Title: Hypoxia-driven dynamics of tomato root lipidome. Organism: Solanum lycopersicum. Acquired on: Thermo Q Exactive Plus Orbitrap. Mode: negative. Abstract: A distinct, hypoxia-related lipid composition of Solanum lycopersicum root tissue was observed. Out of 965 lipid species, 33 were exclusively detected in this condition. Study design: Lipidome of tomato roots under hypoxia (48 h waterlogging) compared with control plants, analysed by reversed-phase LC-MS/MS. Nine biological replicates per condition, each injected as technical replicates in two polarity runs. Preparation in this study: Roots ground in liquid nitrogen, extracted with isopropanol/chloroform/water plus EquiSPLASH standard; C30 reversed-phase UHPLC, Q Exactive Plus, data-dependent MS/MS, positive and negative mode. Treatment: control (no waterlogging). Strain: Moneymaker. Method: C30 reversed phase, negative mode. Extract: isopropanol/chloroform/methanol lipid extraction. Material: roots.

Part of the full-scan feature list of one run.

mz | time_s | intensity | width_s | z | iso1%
327.127 | 279 | 1.7e5 | 20 | - | -
471.380 | 279 | 9.0e4 | 27 | 1 | 39
112.998 | 282 | 7.2e4 | 22 | - | -
115.961 | 285 | 1.3e5 | 17 | - | -
144.917 | 286 | 1.0e5 | 25 | - | -
371.886 | 286 | 6.3e4 | 42 | - | -
143.936 | 286 | 4.9e4 | 69 | - | -
115.915 | 288 | 1.4e5 | 32 | - | -
116.923 | 288 | 8.5e4 | 59 | - | -
112.980 | 288 | 7.9e4 | 45 | - | -
193.931 | 288 | 6.7e4 | 20 | - | -
206.883 | 288 | 4.9e4 | 86 | - | -
213.918 | 291 | 1.1e5 | 148 | - | -
197.807 | 291 | 1.1e5 | 6 | - | -
215.868 | 291 | 6.9e4 | 11 | - | -
319.817 | 291 | 6.5e4 | 15 | - | -
321.814 | 291 | 6.1e4 | 7 | - | -
205.839 | 291 | 5.6e4 | 11 | - | -
207.836 | 291 | 5.5e4 | 6 | - | -
153.867 | 291 | 4.9e4 | 9 | - | -
144.928 | 292 | 9.5e4 | 46 | - | -
112.988 | 292 | 7.1e4 | 7 | - | -
117.924 | 294 | 2.1e5 | 34 | - | -
849.449 | 294 | 5.2e4 | 20 | - | -
119.931 | 294 | 5.0e4 | 45 | - | -
568.362 | 295 | 1.6e5 | 17 | 1 | 34
130.928 | 297 | 3.3e5 | 15 | - | -
160.892 | 300 | 8.9e4 | 56 | - | -
694.430 | 302 | 5.9e4 | 34 | - | -
116.924 | 305 | 1.0e5 | 11 | - | -
144.867 | 305 | 9.2e4 | 64 | - | -
480.310 | 306 | 1.7e5 | 14 | - | -
115.880 | 306 | 1.6e5 | 56 | - | -
285.244 | 309 | 1.0e5 | 14 | - | -
144.917 | 309 | 9.6e4 | 34 | - | -
116.932 | 311 | 7.6e4 | 11 | - | -
228.905 | 311 | 6.5e4 | 70 | - | -
489.788 | 311 | 5.7e4 | 124 | - | -
115.960 | 313 | 1.7e5 | 33 | - | -
144.928 | 313 | 9.8e4 | 35 | - | -
116.968 | 313 | 8.1e4 | 92 | - | -
115.924 | 314 | 1.8e5 | 74 | - | -
116.931 | 314 | 8.6e4 | 54 | - | -
112.981 | 316 | 1.2e5 | 11 | - | -
116.924 | 316 | 1.2e5 | 11 | - | -
158.981 | 316 | 1.0e5 | 20 | - | -
606.378 | 316 | 6.7e4 | 26 | 1 | 45
112.998 | 316 | 6.0e4 | 28 | - | -
341.857 | 317 | 3.2e5 | 446 | - | -
115.915 | 317 | 1.6e5 | 4 | - | -
193.931 | 317 | 8.1e4 | 36 | - | -
398.140 | 317 | 6.3e4 | 8 | - | -
115.915 | 319 | 1.6e5 | 28 | - | -
340.860 | 319 | 1.4e5 | 214 | - | -
112.980 | 319 | 1.2e5 | 20 | - | -
112.987 | 319 | 9.5e4 | 15 | - | -
114.989 | 319 | 9.1e4 | 44 | - | -
100.929 | 319 | 5.7e4 | 55 | - | -
112.988 | 320 | 1.1e5 | 36 | - | -
333.825 | 320 | 6.1e4 | 28 | - | -
248.960 | 320 | 5.9e4 | 28 | - | -
610.950 | 320 | 5.4e4 | 41 | - | -
163.921 | 320 | 4.9e4 | 119 | - | -
112.946 | 322 | 9.5e4 | 14 | - | -
158.911 | 322 | 8.6e4 | 12 | - | -
893.385 | 322 | 6.7e4 | 11 | - | -
847.394 | 322 | 6.5e4 | 9 | - | -
425.158 | 323 | 1.8e5 | 21 | - | -
130.928 | 326 | 3.8e5 | 39 | - | -
342.855 | 326 | 3.4e5 | 424 | - | -
226.978 | 326 | 3.2e5 | 39 | - | -
115.915 | 326 | 1.5e5 | 13 | - | -
112.980 | 326 | 1.3e5 | 16 | - | -
148.938 | 326 | 1.3e5 | 53 | - | -
112.998 | 326 | 7.2e4 | 27 | - | -
144.959 | 328 | 8.4e4 | 30 | - | -
498.970 | 328 | 6.3e4 | 28 | - | -
112.945 | 330 | 1.4e5 | 31 | - | -
429.195 | 330 | 9.0e4 | 19 | - | -
116.886 | 330 | 7.2e4 | 48 | - | -
260.916 | 330 | 6.8e4 | 17 | - | -
428.187 | 330 | 6.3e4 | 20 | - | -
375.275 | 331 | 1.8e5 | 14 | 1 | 17
349.242 | 331 | 1.8e5 | 11 | - | -
158.969 | 331 | 1.6e5 | 27 | - | -
116.924 | 331 | 1.1e5 | 45 | - | -
266.148 | 331 | 7.8e4 | 8 | - | -
437.206 | 331 | 6.6e4 | 20 | - | -
532.931 | 331 | 5.6e4 | 28 | - | -
339.233 | 333 | 3.5e5 | 25 | 1 | 28
115.878 | 333 | 1.6e5 | 39 | - | -
383.259 | 333 | 8.7e4 | 22 | 1 | 32
496.973 | 333 | 6.4e4 | 27 | - | -
279.233 | 334 | 2.3e5 | 16 | 1 | 26
158.968 | 334 | 1.5e5 | 38 | - | -
408.335 | 334 | 1.1e5 | 10 | - | -
325.238 | 334 | 6.3e4 | 22 | - | -
113.023 | 336 | 2.1e5 | 27 | - | -
159.039 | 336 | 1.1e5 | 24 | - | -
100.925 | 338 | 4.5e5 | 14 | - | -
117.924 | 338 | 2.1e5 | 27 | - | -
119.923 | 339 | 1.1e5 | 270 | - | -
144.867 | 339 | 6.8e4 | 13 | - | -
132.872 | 341 | 4.9e4 | 59 | - | -
386.140 | 342 | 1.3e5 | 9 | 1 | 28
341.143 | 342 | 1.1e5 | 11 | - | -
193.034 | 342 | 5.0e4 | 38 | - | -
144.916 | 344 | 1.2e5 | 13 | - | -
117.924 | 345 | 2.1e5 | 159 | - | -
112.946 | 347 | 1.0e5 | 21 | - | -
661.305 | 347 | 5.5e4 | 9 | - | -
265.144 | 349 | 3.8e5 | 9 | 1 | 14
130.928 | 349 | 3.8e5 | 11 | - | -
115.915 | 349 | 1.8e5 | 36 | - | -
615.315 | 349 | 7.6e4 | 6 | - | -
116.932 | 349 | 6.8e4 | 10 | - | -
461.247 | 349 | 4.9e4 | 17 | - | -
115.915 | 350 | 1.6e5 | 65 | - | -
144.916 | 350 | 9.9e4 | 59 | - | -
144.865 | 350 | 9.7e4 | 51 | - | -
115.925 | 350 | 7.5e4 | 59 | - | -
100.945 | 350 | 6.1e4 | 23 | - | -
132.917 | 350 | 5.6e4 | 34 | - | -
112.988 | 352 | 7.7e4 | 30 | - | -
158.892 | 352 | 6.1e4 | 6 | - | -
341.270 | 352 | 5.7e4 | 15 | - | -
193.931 | 359 | 7.0e4 | 9 | - | -
112.998 | 359 | 5.6e4 | 21 | - | -
244.849 | 361 | 1.2e5 | 53 | - | -
115.960 | 367 | 1.5e5 | 40 | - | -
665.358 | 367 | 1.4e5 | 9 | 1 | 50
116.968 | 367 | 7.7e4 | 44 | - | -
144.980 | 368 | 7.5e4 | 27 | - | -
193.931 | 368 | 7.2e4 | 11 | - | -
116.887 | 368 | 5.9e4 | 13 | - | -
116.924 | 370 | 9.2e4 | 8 | - | -
144.928 | 370 | 8.3e4 | 20 | - | -
179.891 | 373 | 7.3e4 | 51 | - | -
100.925 | 374 | 4.6e5 | 23 | - | -
112.988 | 374 | 7.8e4 | 20 | - | -
116.931 | 374 | 7.1e4 | 57 | - | -
112.998 | 376 | 5.4e4 | 13 | - | -
163.921 | 379 | 5.4e4 | 41 | - | -
417.876 | 381 | 2.3e5 | 53 | - | -
115.916 | 381 | 1.6e5 | 33 | - | -
116.924 | 381 | 1.3e5 | 25 | - | -
471.333 | 381 | 9.7e4 | 25 | - | -
157.900 | 381 | 9.5e4 | 30 | - | -
115.879 | 382 | 1.4e5 | 13 | - | -
144.866 | 382 | 8.8e4 | 42 | - | -
116.886 | 382 | 7.5e4 | 35 | - | -
215.845 | 382 | 6.0e4 | 32 | - | -
163.896 | 384 | 9.1e4 | 59 | - | -
335.912 | 384 | 5.7e4 | 49 | - | -
144.918 | 386 | 1.4e5 | 21 | - | -
127.039 | 387 | 1.2e5 | 60 | - | -
418.876 | 387 | 8.9e4 | 57 | - | -
371.886 | 387 | 6.2e4 | 51 | - | -
405.268 | 387 | 6.1e4 | 8 | - | -
100.925 | 389 | 4.1e5 | 11 | - | -
299.259 | 390 | 8.7e4 | 22 | - | -
257.908 | 392 | 1.8e5 | 61 | - | -
213.918 | 392 | 1.0e5 | 49 | - | -
211.079 | 392 | 6.6e4 | 13 | - | -
144.867 | 393 | 6.4e4 | 17 | - | -
415.881 | 393 | 5.6e4 | 48 | - | -
301.904 | 395 | 9.1e4 | 59 | - | -
144.928 | 395 | 8.4e4 | 17 | - | -
115.880 | 397 | 1.2e5 | 19 | - | -
116.887 | 397 | 6.0e4 | 17 | - | -
158.967 | 398 | 1.1e5 | 25 | - | -
159.040 | 398 | 1.0e5 | 16 | - | -
597.189 | 400 | 7.1e4 | 19 | 1 | 47
510.988 | 400 | 5.5e4 | 19 | - | -
468.143 | 400 | 5.3e4 | 17 | 1 | 42
159.039 | 401 | 1.1e5 | 26 | - | -
384.161 | 401 | 9.4e4 | 19 | - | -
551.199 | 401 | 6.9e4 | 11 | - | -
112.946 | 403 | 1.0e5 | 17 | - | -
158.911 | 403 | 7.4e4 | 14 | - | -
501.314 | 404 | 1.2e5 | 16 | - | -
679.373 | 406 | 6.6e4 | 11 | - | -
485.348 | 408 | 4.2e5 | 22 | 1 | 29
158.981 | 408 | 1.5e5 | 27 | - | -
112.945 | 408 | 1.4e5 | 11 | - | -
158.909 | 408 | 1.2e5 | 13 | - | -
148.938 | 408 | 1.1e5 | 111 | - | -
115.878 | 408 | 1.1e5 | 16 | - | -
437.206 | 408 | 1.0e5 | 16 | - | -
144.959 | 408 | 8.5e4 | 25 | - | -
112.989 | 408 | 6.7e4 | 16 | - | -
116.931 | 408 | 6.3e4 | 43 | - | -
655.160 | 408 | 6.2e4 | 14 | 1 | 53
294.950 | 408 | 5.7e4 | 21 | - | -
193.931 | 408 | 5.5e4 | 14 | - | -
255.233 | 409 | 2.0e5 | 17 | 1 | 24
514.133 | 409 | 1.9e5 | 17 | 1 | 41
248.960 | 409 | 1.7e5 | 16 | - | -
301.239 | 409 | 1.4e5 | 16 | 1 | 16
112.980 | 409 | 1.4e5 | 22 | - | -
383.259 | 409 | 1.3e5 | 17 | - | -
398.161 | 409 | 9.1e4 | 17 | - | -
353.164 | 409 | 8.4e4 | 16 | - | -
371.153 | 409 | 6.0e4 | 14 | - | -
280.898 | 409 | 5.6e4 | 19 | - | -
643.179 | 409 | 5.3e4 | 21 | 1 | 43
525.004 | 409 | 5.3e4 | 16 | - | -
409.845 | 409 | 5.0e4 | 35 | - | -
158.969 | 411 | 1.4e5 | 21 | - | -
176.912 | 411 | 5.9e4 | 19 | - | -
130.928 | 412 | 2.9e5 | 10 | - | -
148.918 | 412 | 2.3e5 | 314 | - | -
116.924 | 416 | 8.3e4 | 27 | - | -
144.928 | 420 | 8.0e4 | 8 | - | -
193.931 | 420 | 6.8e4 | 124 | - | -
204.940 | 422 | 5.1e4 | 170 | - | -
158.981 | 424 | 8.2e4 | 41 | - | -
100.925 | 425 | 4.1e5 | 6 | - | -
426.172 | 427 | 4.4e5 | 16 | 1 | 28
381.174 | 427 | 3.4e5 | 16 | 1 | 25
112.980 | 427 | 1.3e5 | 35 | - | -
281.249 | 427 | 8.2e4 | 16 | - | -
540.149 | 427 | 7.1e4 | 16 | - | -
596.394 | 427 | 5.9e4 | 21 | - | -
327.254 | 427 | 4.9e4 | 46 | - | -
144.917 | 428 | 9.0e4 | 66 | - | -
132.917 | 428 | 4.9e4 | 14 | - | -
116.923 | 430 | 8.1e4 | 24 | - | -
573.380 | 430 | 5.7e4 | 6 | - | -
100.924 | 431 | 4.4e5 | 6 | - | -
115.961 | 431 | 1.2e5 | 10 | - | -
144.980 | 431 | 6.9e4 | 19 | - | -
116.969 | 431 | 5.5e4 | 21 | - | -
115.915 | 433 | 1.4e5 | 47 | - | -
257.908 | 435 | 1.6e5 | 43 | - | -
670.446 | 438 | 6.9e4 | 8 | - | -
274.896 | 439 | 8.5e4 | 163 | - | -
173.925 | 441 | 2.6e5 | 38 | - | -
144.928 | 441 | 9.3e4 | 22 | - | -
508.341 | 442 | 2.6e5 | 17 | 1 | 25
856.535 | 442 | 5.6e4 | 27 | 1 | 51
433.332 | 442 | 5.1e4 | 9 | - | -
304.899 | 444 | 1.3e5 | 46 | - | -
244.849 | 444 | 9.1e4 | 43 | - | -
287.904 | 444 | 6.1e4 | 49 | - | -
100.925 | 445 | 4.5e5 | 14 | - | -
627.411 | 445 | 7.4e4 | 19 | - | -
115.915 | 447 | 1.3e5 | 70 | - | -
144.865 | 447 | 8.8e4 | 38 | - | -
490.786 | 447 | 8.3e4 | 95 | - | -
116.931 | 447 | 8.1e4 | 63 | - | -
115.879 | 449 | 1.5e5 | 36 | - | -
116.924 | 449 | 9.3e4 | 19 | - | -
525.380 | 449 | 8.8e4 | 22 | - | -
116.886 | 449 | 7.8e4 | 36 | - | -
132.927 | 449 | 5.1e4 | 28 | - | -
112.945 | 450 | 1.5e5 | 17 | - | -
415.174 | 450 | 5.3e4 | 6 | - | -
112.980 | 452 | 1.3e5 | 14 | - | -
703.505 | 452 | 1.1e5 | 9 | 1 | 36
115.940 | 452 | 7.9e4 | 154 | - | -
248.960 | 452 | 6.1e4 | 21 | - | -
113.023 | 453 | 1.9e5 | 14 | - | -
369.174 | 453 | 1.0e5 | 17 | - | -
159.039 | 453 | 9.8e4 | 19 | - | -
414.172 | 455 | 1.0e5 | 14 | - | -
112.998 | 455 | 7.4e4 | 29 | - | -
465.304 | 456 | 1.5e5 | 11 | 1 | 37
309.207 | 456 | 1.4e5 | 19 | - | -
115.880 | 456 | 1.3e5 | 51 | - | -
112.946 | 456 | 1.2e5 | 11 | - | -
403.307 | 456 | 9.5e4 | 17 | - | -
158.911 | 456 | 9.0e4 | 13 | - | -
112.978 | 456 | 6.8e4 | 16 | - | -
112.988 | 458 | 1.4e5 | 79 | - | -
158.981 | 458 | 1.3e5 | 30 | - | -
340.236 | 458 | 9.9e4 | 22 | - | -
116.931 | 458 | 8.2e4 | 59 | - | -
158.983 | 458 | 6.5e4 | 19 | - | -
132.928 | 458 | 5.1e4 | 8 | - | -
112.980 | 460 | 1.3e5 | 41 | - | -
513.380 | 460 | 1.1e5 | 29 | 1 | 37
383.259 | 460 | 6.9e4 | 30 | - | -
457.226 | 460 | 6.3e4 | 10 | - | -
130.928 | 461 | 3.6e5 | 65 | - | -
116.924 | 461 | 1.0e5 | 11 | - | -
144.928 | 465 | 8.2e4 | 32 | - | -
341.270 | 466 | 6.3e4 | 17 | - | -
410.843 | 466 | 5.2e4 | 70 | - | -
201.849 | 468 | 5.4e4 | 22 | - | -
693.389 | 468 | 5.3e4 | 6 | - | -
100.945 | 469 | 5.3e4 | 63 | - | -
116.923 | 471 | 1.0e5 | 27 | - | -
561.380 | 472 | 3.5e5 | 11 | 1 | 40
641.427 | 472 | 1.5e5 | 21 | 1 | 45
642.347 | 472 | 1.0e5 | 6 | 1 | 48
607.385 | 472 | 6.2e4 | 8 | - | -
116.887 | 474 | 6.1e4 | 32 | - | -
369.174 | 476 | 7.3e4 | 10 | - | -
160.892 | 480 | 1.1e5 | 32 | - | -
213.918 | 480 | 7.4e4 | 37 | - | -
113.023 | 485 | 1.9e5 | 41 | - | -
115.960 | 485 | 1.5e5 | 35 | - | -
116.968 | 485 | 7.5e4 | 60 | - | -
100.945 | 485 | 6.6e4 | 34 | - | -
746.498 | 485 | 5.4e4 | 13 | 1 | 50
100.925 | 488 | 4.6e5 | 17 | - | -
605.406 | 488 | 2.8e5 | 19 | - | -
144.978 | 490 | 8.0e4 | 49 | - | -
610.409 | 490 | 6.2e4 | 16 | - | -
627.448 | 492 | 1.6e5 | 16 | 1 | 42
101.923 | 493 | 1.5e5 | 257 | - | -
115.878 | 493 | 1.4e5 | 16 | - | -
112.946 | 493 | 1.1e5 | 17 | - | -
116.931 | 493 | 9.8e4 | 48 | - | -
260.916 | 493 | 7.0e4 | 21 | - | -
100.925 | 495 | 4.6e5 | 16 | - | -
118.925 | 495 | 3.4e5 | 218 | - | -
115.924 | 495 | 1.7e5 | 200 | - | -
116.924 | 495 | 1.1e5 | 14 | - | -
606.410 | 495 | 1.1e5 | 19 | - | -
158.981 | 495 | 1.1e5 | 67 | - | -
158.968 | 495 | 9.6e4 | 43 | - | -
204.882 | 495 | 5.4e4 | 40 | - | -
132.928 | 496 | 5.3e4 | 10 | - | -
116.924 | 498 | 9.7e4 | 32 | - | -
832.535 | 498 | 9.1e4 | 11 | - | -
144.867 | 500 | 7.0e4 | 19 | - | -
118.935 | 501 | 1.5e5 | 337 | - | -
527.395 | 501 | 8.2e4 | 17 | - | -
203.883 | 501 | 4.9e4 | 72 | - | -
117.924 | 503 | 1.8e5 | 107 | - | -
144.916 | 503 | 8.6e4 | 61 | - | -
707.405 | 503 | 8.5e4 | 8 | - | -
163.896 | 503 | 7.3e4 | 38 | - | -
144.979 | 503 | 7.3e4 | 10 | - | -
115.925 | 503 | 6.3e4 | 26 | - | -
580.362 | 504 | 1.7e5 | 13 | 1 | 30
687.505 | 504 | 1.1e5 | 22 | 1 | 40
193.038 | 504 | 7.1e4 | 59 | - | -
158.892 | 504 | 5.9e4 | 100 | - | -
522.356 | 506 | 1.8e5 | 18 | 1 | 44
331.829 | 506 | 6.6e4 | 69 | - | -
734.477 | 509 | 8.3e4 | 10 | 1 | 44
842.554 | 509 | 5.3e4 | 24 | - | -
193.854 | 509 | 5.1e4 | 27 | - | -
841.543 | 511 | 5.6e4 | 14 | - | -
744.483 | 512 | 1.1e5 | 8 | 1 | 45
144.929 | 514 | 6.9e4 | 18 | - | -
130.928 | 515 | 3.1e5 | 107 | - | -
641.464 | 517 | 3.9e5 | 16 | 1 | 38
112.980 | 517 | 1.1e5 | 37 | - | -
327.291 | 517 | 1.0e5 | 14 | - | -
840.539 | 517 | 1.0e5 | 32 | - | -
144.917 | 517 | 7.2e4 | 13 | - | -
193.931 | 517 | 6.1e4 | 62 | - | -
513.380 | 519 | 1.4e5 | 16 | - | -
127.039 | 519 | 1.1e5 | 81 | - | -
514.383 | 519 | 7.6e4 | 6 | - | -
729.179 | 519 | 6.6e4 | 8 | - | -
159.041 | 519 | 5.6e4 | 19 | - | -
695.473 | 520 | 4.9e4 | 18 | - | -
115.915 | 522 | 1.1e5 | 22 | - | -
461.364 | 522 | 1.1e5 | 13 | 1 | 40
100.925 | 523 | 4.2e5 | 18 | - | -
322.798 | 523 | 7.6e4 | 13 | - | -
399.348 | 528 | 1.3e5 | 16 | - | -
115.959 | 528 | 9.8e4 | 19 | - | -
144.928 | 528 | 6.9e4 | 37 | - | -
113.024 | 530 | 2.1e5 | 13 | - | -
752.487 | 530 | 7.0e4 | 17 | - | -
159.982 | 530 | 5.6e4 | 275 | - | -
332.827 | 531 | 1.5e5 | 43 | - | -
159.039 | 531 | 1.0e5 | 40 | - | -
639.448 | 531 | 8.5e4 | 17 | - | -
334.824 | 531 | 5.6e4 | 43 | - | -
226.978 | 533 | 4.0e5 | 16 | - | -
248.960 | 533 | 1.8e5 | 13 | - | -
542.164 | 533 | 1.1e5 | 11 | 1 | 42
280.898 | 533 | 8.5e4 | 13 | - | -
330.857 | 533 | 7.4e4 | 19 | - | -
144.979 | 533 | 7.0e4 | 37 | - | -
242.906 | 533 | 5.0e4 | 16 | - | -
112.980 | 535 | 1.4e5 | 30 | - | -
158.968 | 535 | 1.0e5 | 19 | - | -
158.909 | 535 | 8.7e4 | 27 | - | -
116.931 | 535 | 6.4e4 | 70 | - | -
794.498 | 535 | 5.7e4 | 14 | - | -
100.925 | 536 | 3.9e5 | 27 | - | -
112.945 | 536 | 1.4e5 | 41 | - | -
115.915 | 536 | 1.0e5 | 33 | - | -
527.395 | 538 | 3.8e5 | 14 | - | -
113.023 | 538 | 2.3e5 | 22 | - | -
283.264 | 538 | 1.3e5 | 13 | 1 | 24
158.968 | 538 | 1.2e5 | 48 | - | -
333.856 | 538 | 8.4e4 | 80 | - | -
189.888 | 538 | 6.9e4 | 43 | - | -
192.890 | 538 | 6.8e4 | 21 | - | -
144.916 | 538 | 6.2e4 | 11 | - | -
399.184 | 538 | 5.6e4 | 11 | - | -
